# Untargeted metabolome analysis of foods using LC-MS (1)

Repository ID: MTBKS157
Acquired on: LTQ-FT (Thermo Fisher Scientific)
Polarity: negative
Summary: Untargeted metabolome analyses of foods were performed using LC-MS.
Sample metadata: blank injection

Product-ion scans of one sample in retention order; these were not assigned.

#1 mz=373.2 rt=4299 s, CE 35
over 20%	337.4, 355.3
5 to 20%	231.1, 273.3, 313.5, 327.2, 329.1, 339.4, 354.7, 357.3
up to 5%	301.3, 345.1

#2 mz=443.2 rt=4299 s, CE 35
over 20%	271.4, 299.4, 335.3, 348.2, 353.2, 355.2, 363.0, 383.2, 384.1, 385.2, 387.3, 399.6, 425.2, 425.9
5 to 20%	397.0, 401.2, 408.4, 416.7

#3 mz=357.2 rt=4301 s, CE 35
over 20%	339.3
5 to 20%	285.2, 311.1, 323.5, 341.3
up to 5%	313.1

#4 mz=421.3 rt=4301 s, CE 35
over 20%	325.3, 339.2, 357.3, 375.2, 377.8, 402.3, 403.4
5 to 20%	199.0, 281.9, 321.4, 345.5, 353.1, 354.0, 359.1, 385.4, 393.4, 405.0, 407.1

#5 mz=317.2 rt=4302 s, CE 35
over 20%	299.2

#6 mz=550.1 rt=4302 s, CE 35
over 20%	201.9, 219.9, 454.1, 514.2
5 to 20%	440.4, 476.0, 492.1, 496.1, 504.3, 505.6, 515.4, 531.8, 532.7, 534.8
up to 5%	361.5, 375.2, 487.3

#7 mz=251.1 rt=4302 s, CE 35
over 20%	183.1, 207.2, 209.0, 214.9, 233.1, 251.2
5 to 20%	83.0, 135.1, 137.0, 151.2, 167.0, 195.3, 197.5, 223.3, 232.1
up to 5%	157.4, 231.0, 236.2

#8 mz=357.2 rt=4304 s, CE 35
over 20%	339.3
5 to 20%	323.3, 341.3
up to 5%	313.3, 338.7

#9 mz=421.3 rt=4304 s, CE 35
over 20%	273.1, 321.4, 325.4, 339.4, 357.3, 375.1, 376.0, 377.6, 403.3, 411.3
5 to 20%	291.0, 341.6, 363.6, 367.1, 376.9, 382.9, 389.4, 404.2

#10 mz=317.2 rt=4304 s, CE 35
over 20%	299.2

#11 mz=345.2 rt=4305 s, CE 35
over 20%	327.3
5 to 20%	241.3, 281.0, 301.0, 328.2
up to 5%	229.2, 283.4, 304.0, 309.5, 329.5

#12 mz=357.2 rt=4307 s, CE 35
over 20%	339.3, 341.3
5 to 20%	311.1, 313.2, 323.3

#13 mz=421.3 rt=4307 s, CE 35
over 20%	325.3, 339.3, 341.5, 343.0, 357.3, 367.4, 375.2, 376.9, 403.2, 406.5
5 to 20%	162.5, 270.9, 283.3, 293.3, 307.1, 321.3, 378.0, 415.4

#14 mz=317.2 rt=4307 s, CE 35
over 20%	299.2

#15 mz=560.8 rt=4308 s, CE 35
over 20%	514.2
5 to 20%	237.0, 464.8, 493.2, 502.9, 515.1, 525.2, 542.3, 545.8, 551.8
up to 5%	242.8, 296.3, 344.0, 460.3

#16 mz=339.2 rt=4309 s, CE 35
over 20%	321.3
5 to 20%	295.1, 322.4, 323.3
up to 5%	271.3, 291.2

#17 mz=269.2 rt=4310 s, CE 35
over 20%	225.2, 251.3
5 to 20%	207.2
up to 5%	112.8, 126.9, 239.1

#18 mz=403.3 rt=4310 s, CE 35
over 20%	261.0, 357.1, 385.3
5 to 20%	169.2, 210.3, 213.0, 247.2, 301.2, 309.3, 339.4, 340.2, 349.4, 359.2, 360.0, 368.1, 375.1, 386.4
up to 5%	387.8

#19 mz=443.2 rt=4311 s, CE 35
over 20%	277.3, 289.7, 321.6, 397.1, 398.8, 406.1, 407.5, 411.9, 425.3, 435.2
5 to 20%	227.1, 293.2, 317.2, 335.3, 337.4, 339.4, 363.3, 381.2

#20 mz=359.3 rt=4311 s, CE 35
over 20%	341.4
5 to 20%	343.2

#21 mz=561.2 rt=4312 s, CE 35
over 20%	462.6, 498.0, 502.9, 515.2, 516.2, 525.6, 538.5, 542.3, 543.4
5 to 20%	314.2, 375.1, 400.2, 419.0, 447.0, 501.3, 507.6, 530.3, 532.9

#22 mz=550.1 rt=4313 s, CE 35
over 20%	219.9, 454.3, 514.2, 532.1
5 to 20%	202.0, 250.9, 293.4, 403.1, 421.1, 490.2, 491.1, 506.6, 511.8, 528.9, 536.9
up to 5%	167.0, 177.9, 397.1

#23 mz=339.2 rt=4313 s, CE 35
over 20%	321.3, 323.3
5 to 20%	293.3, 295.3

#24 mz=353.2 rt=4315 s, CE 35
over 20%	335.3
5 to 20%	259.1, 309.2, 317.3, 337.2

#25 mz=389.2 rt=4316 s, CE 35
over 20%	371.3, 372.2
5 to 20%	128.8, 213.2, 243.4, 261.2, 275.2, 285.1, 293.0, 321.3, 337.2, 339.4, 342.7, 343.4, 345.0, 353.4, 354.2, 361.2

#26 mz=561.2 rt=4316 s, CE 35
over 20%	260.1, 321.1, 465.3, 514.4, 515.3, 516.1, 516.8, 517.5, 519.3, 525.8, 533.4, 543.6, 552.5
5 to 20%	376.5, 383.7, 451.5, 493.5, 504.3

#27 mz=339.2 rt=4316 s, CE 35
over 20%	321.3, 323.2
5 to 20%	183.1, 295.2

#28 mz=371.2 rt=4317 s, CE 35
over 20%	353.3
5 to 20%	325.1, 335.4
up to 5%	309.4, 327.2, 355.3

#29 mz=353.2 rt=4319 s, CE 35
over 20%	335.4
5 to 20%	259.3, 309.1, 317.2, 337.2
up to 5%	311.2

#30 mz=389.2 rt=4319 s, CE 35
over 20%	371.3
5 to 20%	173.0, 201.2, 205.1, 233.2, 261.2, 275.2, 287.3, 289.1, 317.2, 320.9, 327.4, 343.1, 344.0, 345.1, 353.4, 355.2, 373.4

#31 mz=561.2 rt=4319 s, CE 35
over 20%	319.5, 403.4, 488.4, 494.6, 501.0, 513.9, 515.3, 523.6, 528.6, 542.8, 547.9
5 to 20%	220.3, 263.1, 465.3, 517.4, 518.4, 533.2, 546.1

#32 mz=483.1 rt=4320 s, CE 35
over 20%	355.3, 373.1, 387.2, 415.2, 428.0, 437.3, 438.3, 439.3, 446.5, 449.0, 464.3, 465.4
5 to 20%	275.6, 312.3, 384.9, 392.9, 409.5, 411.2

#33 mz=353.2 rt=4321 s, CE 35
over 20%	335.2
5 to 20%	259.2, 309.3, 317.3, 337.2

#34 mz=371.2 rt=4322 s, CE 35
over 20%	353.3
5 to 20%	299.3, 325.2, 327.3, 335.3
up to 5%	355.3

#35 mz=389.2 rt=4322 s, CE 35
over 20%	371.2
5 to 20%	241.5, 247.2, 259.1, 260.9, 275.3, 287.3, 289.3, 301.3, 313.6, 329.3, 331.4, 343.3, 345.0, 351.2, 353.4, 372.1, 373.2

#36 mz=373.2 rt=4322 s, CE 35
over 20%	355.3
5 to 20%	269.3, 279.3, 313.4, 337.4

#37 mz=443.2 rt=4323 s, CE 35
over 20%	181.1, 277.4, 311.4, 335.5, 337.5, 347.2, 362.3, 369.3, 371.6, 387.3, 389.3, 397.2, 399.2, 405.9, 407.1, 408.4, 424.8, 425.5

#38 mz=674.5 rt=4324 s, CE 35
over 20%	390.1, 531.1, 610.0, 638.4, 656.3, 674.7
5 to 20%	289.3, 539.3, 573.0, 584.3, 585.4, 606.3, 607.1, 615.3, 624.2, 628.2, 637.5, 653.4

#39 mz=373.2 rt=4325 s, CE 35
over 20%	355.2
5 to 20%	273.1, 327.0, 329.3, 337.2, 357.2
up to 5%	255.3, 301.2, 313.3

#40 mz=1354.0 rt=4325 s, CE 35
over 20%	552.4

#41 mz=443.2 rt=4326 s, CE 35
over 20%	292.8, 337.3, 339.3, 353.4, 387.5, 397.3, 397.9, 399.3, 407.3, 425.2
5 to 20%	225.4, 241.2, 299.3, 307.4, 329.2, 388.5, 408.3, 411.5

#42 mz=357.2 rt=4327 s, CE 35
over 20%	339.3
5 to 20%	311.1, 341.3
up to 5%	313.3

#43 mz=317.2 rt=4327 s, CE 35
over 20%	299.3

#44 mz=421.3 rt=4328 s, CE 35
over 20%	325.4, 357.3, 375.0, 403.4
5 to 20%	147.8, 237.1, 265.3, 315.8, 339.4, 353.0, 367.4, 377.1, 386.0
up to 5%	150.9, 152.8, 335.9, 363.3, 389.4

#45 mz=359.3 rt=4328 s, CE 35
over 20%	341.3
5 to 20%	313.1, 315.7, 343.4
up to 5%	342.0

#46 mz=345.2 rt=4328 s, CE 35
over 20%	327.3
5 to 20%	147.0, 265.3, 281.1, 283.1, 299.2, 301.0, 309.8, 311.5, 326.1
up to 5%	213.1, 247.2, 249.3

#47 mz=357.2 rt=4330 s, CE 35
over 20%	339.3
5 to 20%	323.4, 341.4
up to 5%	313.2

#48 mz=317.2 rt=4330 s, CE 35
over 20%	299.3

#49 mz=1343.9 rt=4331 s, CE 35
over 20%	949.6

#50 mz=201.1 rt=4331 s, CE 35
over 20%	58.8, 139.1, 155.3, 157.1, 182.9
5 to 20%	87.0, 93.1, 103.1, 129.0, 131.0, 159.2, 163.0, 171.3, 172.9, 173.6, 185.3
up to 5%	130.0

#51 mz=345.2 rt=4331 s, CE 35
over 20%	327.3
5 to 20%	249.4, 265.2, 300.9, 302.0, 309.3, 311.4, 312.9, 329.5
up to 5%	191.5

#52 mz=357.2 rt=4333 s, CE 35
over 20%	339.3
5 to 20%	323.3, 341.2
up to 5%	297.3

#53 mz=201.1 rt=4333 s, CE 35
over 20%	59.0, 131.0, 139.1, 155.2, 156.9, 183.1
5 to 20%	132.9, 141.0, 172.9, 185.0

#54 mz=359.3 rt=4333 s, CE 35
over 20%	341.4
5 to 20%	323.1, 343.3
up to 5%	259.3

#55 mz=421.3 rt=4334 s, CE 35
over 20%	339.3, 357.4, 375.1, 376.1, 377.7, 392.3, 403.3, 406.2
5 to 20%	136.8, 209.8, 234.2, 273.7, 337.0, 347.1, 353.2, 385.3, 393.2, 411.9

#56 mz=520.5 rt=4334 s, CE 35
over 20%	452.2, 474.2, 474.9, 482.3, 484.1, 511.6
5 to 20%	393.9, 397.2, 406.1, 417.1, 423.2, 446.5, 448.4, 465.8, 477.4, 485.3, 502.0, 503.1

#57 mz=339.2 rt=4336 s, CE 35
over 20%	321.2
5 to 20%	183.1, 295.1, 323.4

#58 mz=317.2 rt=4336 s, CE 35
over 20%	299.3
up to 5%	273.1

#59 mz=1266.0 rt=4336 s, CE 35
over 20%	1006.3, 1106.0, 1222.1, 1246.1

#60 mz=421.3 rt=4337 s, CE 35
over 20%	277.7, 321.4, 325.2, 357.3, 363.2, 364.7, 375.0, 377.2, 381.7, 393.0, 403.1, 412.1
5 to 20%	252.0, 339.3, 341.3, 376.2, 383.7, 403.9
